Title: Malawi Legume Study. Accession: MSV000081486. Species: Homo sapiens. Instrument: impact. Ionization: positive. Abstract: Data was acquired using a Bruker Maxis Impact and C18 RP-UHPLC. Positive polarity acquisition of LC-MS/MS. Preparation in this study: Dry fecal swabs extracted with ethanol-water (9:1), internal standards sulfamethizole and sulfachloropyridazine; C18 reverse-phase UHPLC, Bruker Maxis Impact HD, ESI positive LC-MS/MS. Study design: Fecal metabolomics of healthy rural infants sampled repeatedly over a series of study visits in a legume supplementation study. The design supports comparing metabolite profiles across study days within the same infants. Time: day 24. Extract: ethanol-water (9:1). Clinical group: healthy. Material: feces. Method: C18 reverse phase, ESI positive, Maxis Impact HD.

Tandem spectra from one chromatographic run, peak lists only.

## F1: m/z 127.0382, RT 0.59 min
{83.047, 3}
{84.959, 28}
{98.982, 7}
{102.972, 6}
{108.048, 3}
{110.977, 2}
{112.975, 3}
{115.029, 4}
{127.039, 100}

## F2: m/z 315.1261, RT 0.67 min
{102.055, 9}
{105.033, 12}
{149.059, 100}
{150.064, 8}
{153.050, 10}
{174.005, 6}
{186.118, 11}
{209.926, 9}
{219.021, 8}
{237.014, 6}
{265.009, 8}
{267.026, 7}
{289.149, 8}
{296.086, 7}

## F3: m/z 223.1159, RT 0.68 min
{84.081, 4}
{84.959, 2}
{117.062, 5}
{118.061, 5}
{119.071, 14}
{143.071, 3}
{148.082, 3}
{158.097, 14}
{159.096, 4}
{162.118, 3}
{176.106, 100}
{177.110, 11}
{198.958, 3}
{223.120, 5}

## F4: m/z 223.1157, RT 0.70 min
{118.063, 2}
{119.072, 4}
{130.072, 3}
{143.071, 3}
{158.096, 21}
{176.107, 100}
{177.110, 13}
{223.117, 4}

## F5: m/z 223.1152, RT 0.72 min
{119.074, 12}
{120.078, 2}
{130.066, 2}
{131.048, 2}
{131.074, 2}
{158.094, 13}
{159.099, 3}
{176.070, 2}
{176.107, 100}
{177.109, 12}
{178.110, 4}
{223.113, 13}

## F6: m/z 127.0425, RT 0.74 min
{75.000, 4}
{81.032, 3}
{82.067, 4}
{84.959, 31}
{98.985, 3}
{99.044, 3}
{102.951, 3}
{102.971, 7}
{108.044, 6}
{110.976, 3}
{120.973, 4}
{127.039, 100}

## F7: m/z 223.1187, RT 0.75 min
{84.959, 2}
{115.053, 3}
{118.065, 3}
{119.073, 12}
{120.077, 4}
{132.110, 3}
{143.073, 7}
{158.097, 18}
{159.100, 3}
{176.107, 100}
{177.111, 12}
{217.018, 2}
{223.119, 4}

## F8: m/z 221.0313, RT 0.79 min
{84.961, 11}
{103.053, 21}
{119.073, 10}
{131.003, 6}
{143.072, 10}
{158.097, 26}
{164.103, 6}
{170.037, 8}
{176.106, 100}
{177.119, 7}
{179.977, 8}
{180.986, 6}
{198.031, 7}
{202.068, 6}

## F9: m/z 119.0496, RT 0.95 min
{78.982, 50}
{96.007, 52}
{96.995, 100}
{113.001, 43}
{114.022, 31}
{114.955, 39}
{115.001, 44}
{115.031, 78}

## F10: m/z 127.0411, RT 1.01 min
{81.033, 11}
{82.067, 4}
{84.047, 7}
{84.960, 30}
{85.961, 5}
{98.981, 3}
{99.020, 5}
{108.046, 6}
{110.973, 4}
{120.981, 4}
{127.038, 100}

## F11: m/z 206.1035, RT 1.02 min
{118.067, 7}
{132.959, 9}
{143.073, 6}
{144.085, 6}
{146.057, 35}
{147.062, 8}
{159.023, 7}
{171.023, 6}
{172.043, 11}
{178.990, 6}
{187.102, 10}
{188.069, 100}
{189.069, 15}
{195.053, 6}

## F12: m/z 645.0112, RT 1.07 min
{168.067, 72}
{233.032, 57}
{338.908, 65}
{361.018, 62}
{376.904, 100}
{414.044, 75}
{458.655, 60}
{496.989, 70}
{510.209, 65}
{526.384, 75}
{545.031, 60}
{600.973, 57}
{622.036, 78}
{638.763, 70}

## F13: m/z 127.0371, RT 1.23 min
{84.961, 38}
{97.994, 5}
{102.971, 4}
{105.037, 3}
{108.048, 5}
{109.028, 3}
{127.039, 100}

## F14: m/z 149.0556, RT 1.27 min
{78.995, 17}
{84.081, 28}
{105.033, 100}
{120.981, 19}
{121.021, 18}
{124.966, 33}
{126.047, 22}
{127.012, 21}
{132.011, 26}
{133.019, 20}
{135.032, 32}

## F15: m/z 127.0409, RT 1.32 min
{82.064, 4}
{84.044, 4}
{84.958, 13}
{85.961, 4}
{97.990, 3}
{99.031, 6}
{99.045, 5}
{102.971, 7}
{103.994, 7}
{109.026, 8}
{120.982, 7}
{127.039, 100}

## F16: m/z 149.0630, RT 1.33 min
{91.056, 10}
{105.036, 6}
{118.998, 8}
{122.020, 21}
{126.995, 6}
{130.087, 7}
{131.929, 5}
{132.000, 6}
{137.061, 8}
{139.043, 7}
{149.060, 100}

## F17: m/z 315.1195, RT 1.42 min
{105.029, 15}
{149.058, 100}
{150.064, 13}
{158.928, 6}
{178.905, 11}
{205.039, 11}
{208.064, 8}
{228.914, 8}
{244.970, 6}
{255.154, 8}
{260.004, 7}
{284.008, 8}
{288.926, 7}
{288.971, 8}

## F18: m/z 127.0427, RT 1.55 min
{84.959, 42}
{102.969, 19}
{114.143, 4}
{116.970, 5}
{118.043, 8}
{120.956, 5}
{121.006, 6}
{127.039, 100}

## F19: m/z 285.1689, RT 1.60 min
{113.058, 6}
{113.973, 6}
{124.111, 12}
{142.123, 100}
{144.959, 6}
{163.161, 8}
{170.978, 7}
{171.959, 8}
{237.028, 8}
{238.031, 7}
{254.036, 9}
{254.069, 7}
{255.114, 7}
{262.157, 7}

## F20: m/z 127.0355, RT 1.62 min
{84.047, 11}
{84.884, 4}
{84.959, 38}
{111.041, 5}
{118.978, 6}
{120.981, 13}
{127.038, 100}

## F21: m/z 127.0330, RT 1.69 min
{84.038, 10}
{84.958, 100}
{91.939, 12}
{102.969, 28}
{121.030, 13}

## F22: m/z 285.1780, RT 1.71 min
{97.105, 13}
{127.036, 8}
{142.123, 100}
{143.128, 25}
{170.965, 9}
{192.982, 7}
{217.080, 8}
{227.023, 9}
{230.972, 7}
{246.036, 8}
{264.909, 9}
{265.151, 8}
{268.043, 7}
{280.950, 7}

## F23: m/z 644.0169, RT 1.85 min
{197.078, 51}
{287.035, 49}
{316.002, 39}
{337.216, 43}
{344.305, 71}
{361.153, 71}
{368.921, 43}
{372.908, 47}
{387.886, 92}
{427.953, 47}
{440.014, 39}
{446.964, 41}
{489.528, 100}
{641.230, 55}

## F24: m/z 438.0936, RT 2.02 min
{140.072, 8}
{149.012, 6}
{158.896, 6}
{229.075, 7}
{240.134, 7}
{274.896, 7}
{305.937, 8}
{315.856, 6}
{317.862, 8}
{395.104, 9}
{399.247, 6}
{413.977, 8}
{430.119, 9}
{438.099, 100}

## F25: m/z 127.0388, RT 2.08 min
{84.960, 62}
{102.968, 13}
{109.012, 6}
{120.978, 11}
{122.977, 4}
{127.039, 100}

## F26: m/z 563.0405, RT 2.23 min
{156.008, 8}
{230.120, 7}
{271.024, 14}
{276.141, 9}
{289.987, 6}
{291.146, 66}
{292.146, 7}
{293.013, 100}
{294.007, 9}
{295.009, 14}
{311.014, 11}
{384.467, 9}
{391.664, 8}
{490.909, 6}

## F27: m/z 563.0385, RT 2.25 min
{172.952, 5}
{230.118, 7}
{271.032, 6}
{272.036, 6}
{275.086, 4}
{291.149, 20}
{293.012, 100}
{293.973, 5}
{294.017, 8}
{295.009, 15}
{344.996, 6}
{363.012, 7}
{429.132, 5}
{441.478, 4}

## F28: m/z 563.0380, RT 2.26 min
{85.027, 6}
{142.128, 6}
{156.013, 16}
{271.031, 13}
{291.146, 16}
{293.015, 100}
{293.990, 10}
{294.026, 14}
{295.014, 6}
{295.143, 8}
{311.025, 9}
{326.991, 7}
{466.922, 7}
{513.213, 6}

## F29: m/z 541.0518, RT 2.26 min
{156.011, 61}
{157.013, 8}
{164.106, 7}
{237.819, 7}
{261.111, 5}
{270.990, 13}
{271.033, 100}
{271.141, 6}
{272.035, 15}
{273.029, 9}
{367.257, 5}
{379.127, 6}
{417.467, 6}
{457.730, 6}

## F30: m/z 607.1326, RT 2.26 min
{177.971, 10}
{186.073, 11}
{271.022, 12}
{312.186, 11}
{337.107, 100}
{338.111, 64}
{339.077, 13}
{345.366, 12}
{446.688, 11}
{451.953, 11}
{460.727, 11}
{462.879, 12}
{480.746, 11}
{484.220, 15}

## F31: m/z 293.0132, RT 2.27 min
{140.104, 6}
{151.109, 6}
{180.933, 7}
{202.121, 8}
{230.114, 8}
{241.034, 7}
{252.088, 6}
{255.018, 10}
{257.111, 6}
{261.092, 15}
{275.108, 10}
{291.098, 12}
{291.147, 68}
{293.011, 100}

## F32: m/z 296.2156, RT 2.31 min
{83.049, 3}
{98.096, 4}
{116.072, 4}
{140.072, 2}
{152.078, 3}
{158.117, 10}
{174.145, 2}
{177.020, 2}
{197.107, 2}
{234.900, 2}
{262.987, 2}
{270.122, 3}
{281.018, 2}
{296.216, 100}

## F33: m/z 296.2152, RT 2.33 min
{98.092, 4}
{113.057, 3}
{116.067, 3}
{116.110, 2}
{158.118, 10}
{176.124, 2}
{177.130, 3}
{225.144, 2}
{229.155, 3}
{238.168, 4}
{255.046, 2}
{257.251, 3}
{274.210, 2}
{296.216, 100}

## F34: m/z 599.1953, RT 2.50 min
{103.037, 5}
{171.032, 5}
{176.091, 5}
{215.128, 9}
{346.200, 5}
{354.189, 5}
{391.397, 8}
{422.961, 5}
{471.114, 8}
{476.036, 6}
{487.058, 6}
{539.311, 6}
{553.141, 7}
{599.198, 100}

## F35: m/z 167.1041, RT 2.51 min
{84.960, 90}
{91.038, 8}
{102.973, 25}
{116.965, 7}
{120.981, 12}
{123.117, 10}
{124.068, 6}
{125.988, 39}
{135.007, 8}
{143.996, 27}
{149.009, 6}
{162.008, 46}
{163.014, 7}
{167.102, 100}

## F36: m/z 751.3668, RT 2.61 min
{126.055, 10}
{138.054, 68}
{139.063, 10}
{144.065, 10}
{168.064, 56}
{186.076, 15}
{187.151, 12}
{199.109, 11}
{204.086, 55}
{366.142, 100}
{367.145, 18}
{545.296, 37}
{546.299, 9}
{670.851, 17}

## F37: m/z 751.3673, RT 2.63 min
{126.053, 19}
{138.054, 44}
{168.066, 36}
{186.077, 21}
{204.085, 62}
{227.176, 11}
{366.142, 100}
{367.145, 16}
{527.284, 9}
{545.292, 23}
{589.322, 9}
{589.824, 9}
{670.336, 12}
{670.828, 9}

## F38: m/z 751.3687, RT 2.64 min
{138.055, 84}
{168.069, 37}
{171.111, 13}
{186.078, 23}
{204.086, 87}
{294.186, 17}
{366.137, 100}
{367.149, 34}
{368.133, 14}
{371.193, 21}
{545.294, 50}
{546.293, 19}
{589.309, 23}
{590.325, 17}

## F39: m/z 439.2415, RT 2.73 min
{119.050, 12}
{147.044, 100}
{148.045, 13}
{201.057, 4}
{203.116, 8}
{204.102, 52}
{205.103, 12}
{221.128, 5}
{275.174, 12}
{292.201, 60}
{293.191, 9}
{371.088, 4}
{422.150, 5}
{439.241, 34}

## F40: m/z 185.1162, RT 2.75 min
{114.965, 10}
{125.025, 14}
{133.998, 13}
{139.068, 10}
{142.088, 11}
{142.930, 12}
{146.962, 11}
{150.039, 10}
{153.052, 10}
{155.974, 10}
{163.002, 14}
{166.054, 11}
{181.012, 10}
{185.118, 100}

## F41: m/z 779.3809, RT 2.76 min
{138.054, 51}
{142.126, 18}
{144.070, 12}
{168.067, 31}
{186.071, 11}
{204.087, 47}
{205.091, 14}
{213.128, 9}
{312.191, 9}
{366.139, 100}
{367.144, 21}
{368.139, 13}
{545.290, 34}
{710.827, 9}

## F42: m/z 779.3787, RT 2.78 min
{138.054, 54}
{142.122, 18}
{144.064, 9}
{168.067, 19}
{186.078, 13}
{199.107, 9}
{204.084, 43}
{213.120, 11}
{283.207, 10}
{366.140, 100}
{367.095, 10}
{367.144, 30}
{545.307, 24}
{617.831, 12}

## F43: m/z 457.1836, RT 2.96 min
{164.067, 14}
{200.087, 13}
{203.063, 7}
{245.090, 7}
{252.300, 8}
{285.099, 7}
{332.100, 100}
{333.100, 17}
{345.114, 7}
{362.661, 7}
{371.671, 7}
{377.907, 7}
{400.101, 7}
{400.877, 8}

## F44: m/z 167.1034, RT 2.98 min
{84.959, 100}
{102.969, 20}
{124.033, 7}
{124.090, 13}
{125.986, 29}
{139.073, 8}
{143.997, 52}
{145.987, 10}
{151.010, 10}
{155.022, 6}
{158.996, 7}
{162.002, 17}
{164.953, 6}
{167.104, 23}

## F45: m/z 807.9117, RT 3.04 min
{138.054, 45}
{155.075, 13}
{168.065, 66}
{171.115, 17}
{187.144, 13}
{204.085, 61}
{296.071, 14}
{366.137, 100}
{367.147, 16}
{545.295, 68}
{645.871, 21}
{658.383, 15}
{726.898, 17}
{806.351, 12}

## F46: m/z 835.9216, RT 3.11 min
{126.058, 14}
{138.053, 54}
{139.059, 14}
{168.064, 32}
{169.062, 13}
{186.075, 32}
{204.085, 31}
{283.200, 19}
{366.141, 100}
{396.292, 12}
{545.297, 27}
{572.332, 13}
{685.330, 12}
{754.895, 12}

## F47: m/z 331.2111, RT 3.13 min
{149.059, 11}
{172.101, 6}
{176.025, 6}
{186.134, 6}
{194.914, 7}
{201.007, 7}
{262.984, 7}
{267.040, 7}
{270.943, 6}
{283.104, 10}
{301.123, 7}
{306.965, 6}
{329.193, 11}
{331.212, 100}

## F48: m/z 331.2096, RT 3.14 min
{85.026, 5}
{136.968, 5}
{140.105, 6}
{149.059, 19}
{160.137, 4}
{178.021, 4}
{204.924, 5}
{209.041, 5}
{286.114, 4}
{300.780, 4}
{301.115, 7}
{301.152, 4}
{329.190, 18}
{331.210, 100}

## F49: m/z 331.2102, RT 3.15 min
{81.051, 3}
{118.000, 2}
{142.092, 2}
{147.048, 2}
{149.059, 13}
{167.101, 2}
{181.988, 3}
{247.130, 2}
{251.927, 2}
{267.042, 4}
{303.372, 3}
{329.135, 4}
{329.189, 10}
{331.210, 100}

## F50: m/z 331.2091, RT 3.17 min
{105.032, 3}
{112.995, 2}
{149.060, 12}
{150.063, 2}
{226.077, 2}
{254.973, 2}
{255.211, 2}
{258.069, 3}
{270.219, 2}
{290.023, 2}
{301.108, 3}
{317.191, 2}
{329.188, 8}
{331.210, 100}

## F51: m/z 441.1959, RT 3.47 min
{105.033, 3}
{117.031, 8}
{145.028, 24}
{177.003, 5}
{177.054, 100}
{178.056, 14}
{193.094, 3}
{248.139, 3}
{265.155, 56}
{266.159, 3}
{352.107, 3}
{373.043, 4}
{439.295, 4}
{441.202, 32}

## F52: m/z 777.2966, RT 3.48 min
{80.948, 8}
{163.042, 8}
{190.949, 10}
{356.104, 9}
{371.074, 9}
{404.855, 8}
{448.500, 7}
{463.133, 10}
{463.184, 100}
{464.185, 33}
{465.193, 13}
{535.729, 7}
{599.227, 9}
{701.085, 10}

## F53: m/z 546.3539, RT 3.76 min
{266.005, 16}
{293.197, 12}
{342.845, 11}
{353.203, 10}
{375.397, 12}
{382.217, 10}
{390.084, 12}
{426.055, 10}
{451.911, 16}
{472.758, 10}
{492.331, 14}
{493.318, 11}
{540.713, 10}
{546.359, 100}

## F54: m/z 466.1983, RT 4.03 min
{111.060, 11}
{133.101, 11}
{206.988, 12}
{210.128, 11}
{221.993, 11}
{225.101, 15}
{286.120, 11}
{289.135, 10}
{317.324, 11}
{406.186, 15}
{430.489, 11}
{433.349, 13}
{447.249, 10}
{466.196, 100}

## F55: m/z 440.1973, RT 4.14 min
{93.066, 11}
{145.032, 13}
{177.056, 100}
{183.069, 12}
{237.070, 11}
{305.860, 10}
{308.023, 11}
{308.068, 22}
{325.101, 10}
{338.970, 9}
{371.452, 10}
{400.961, 10}
{418.125, 12}
{423.167, 10}

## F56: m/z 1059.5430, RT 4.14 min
{83.047, 24}
{111.043, 20}
{146.050, 7}
{171.063, 36}
{231.088, 100}
{233.099, 7}
{334.105, 8}
{455.370, 11}
{529.453, 6}
{603.065, 7}
{634.072, 8}
{685.431, 12}
{686.429, 14}
{1038.723, 7}

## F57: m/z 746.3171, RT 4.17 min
{238.107, 6}
{240.105, 6}
{269.133, 11}
{297.123, 45}
{298.134, 22}
{369.051, 5}
{435.200, 8}
{449.192, 5}
{538.277, 6}
{583.259, 100}
{584.259, 30}
{718.821, 5}
{727.294, 6}
{746.315, 23}

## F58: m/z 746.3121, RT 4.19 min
{269.132, 24}
{297.125, 39}
{298.128, 10}
{299.138, 12}
{321.056, 10}
{402.165, 10}
{524.228, 14}
{583.259, 100}
{584.244, 13}
{585.283, 11}
{585.727, 9}
{626.110, 9}
{681.941, 11}
{682.169, 9}

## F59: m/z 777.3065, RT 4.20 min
{285.124, 49}
{299.096, 11}
{299.136, 100}
{300.147, 30}
{301.150, 11}
{333.802, 11}
{475.164, 26}
{476.182, 16}
{479.168, 28}
{601.247, 15}
{602.258, 13}
{694.477, 11}
{697.490, 11}
{739.987, 10}

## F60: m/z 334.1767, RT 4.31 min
{136.913, 70}
{205.033, 51}
{208.985, 67}
{223.958, 72}
{231.215, 58}
{250.129, 77}
{253.129, 53}
{256.059, 53}
{260.912, 56}
{292.961, 77}
{298.972, 100}
{311.190, 63}
{314.001, 65}
{331.214, 53}
